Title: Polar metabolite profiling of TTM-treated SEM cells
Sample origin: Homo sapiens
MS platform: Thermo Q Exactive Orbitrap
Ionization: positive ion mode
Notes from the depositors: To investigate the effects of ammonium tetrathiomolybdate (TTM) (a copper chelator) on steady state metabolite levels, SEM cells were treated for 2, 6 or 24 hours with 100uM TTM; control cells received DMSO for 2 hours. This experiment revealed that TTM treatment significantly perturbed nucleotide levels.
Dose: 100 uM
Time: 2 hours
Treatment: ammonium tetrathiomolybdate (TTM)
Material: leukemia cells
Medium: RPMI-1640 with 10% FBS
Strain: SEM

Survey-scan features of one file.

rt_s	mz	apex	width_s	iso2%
191	904.591	1.8e5	12	-
191	254.103	1.7e5	40	-
191	265.082	1.4e5	17	-
193	208.082	7.2e5	13	-
193	185.106	3.7e5	21	-
193	900.861	2.4e5	20	-
193	138.079	2.0e5	25	-
193	236.103	1.6e5	16	-
193	477.009	1.2e5	8	-
194	119.061	5.7e5	24	-
194	263.070	4.7e5	28	-
194	198.088	2.7e5	33	-
194	342.135	2.5e5	11	-
194	256.082	2.4e5	49	-
194	185.074	2.4e5	17	-
194	348.149	2.3e5	10	-
194	401.185	2.1e5	8	-
194	905.896	1.9e5	13	-
194	185.065	1.7e5	9	-
194	119.090	1.6e5	64	-
194	906.607	1.4e5	13	-
195	662.023	5.4e5	22	-
195	217.119	3.5e5	16	-
195	89.108	3.2e5	78	-
196	377.163	6.9e5	14	-
196	894.853	5.2e5	17	-
196	745.559	3.9e5	26	-
196	311.034	3.6e5	32	-
196	210.077	3.6e5	68	-
196	192.082	3.1e5	16	-
196	400.255	2.9e5	17	-
196	288.070	2.8e5	26	-
196	241.119	2.7e5	60	-
196	238.071	2.6e5	78	-
196	315.123	2.4e5	21	-
196	135.056	2.3e5	41	-
196	376.167	1.9e5	11	-
196	751.547	1.8e5	14	-
196	783.574	1.8e5	21	-
196	268.082	1.7e5	10	-
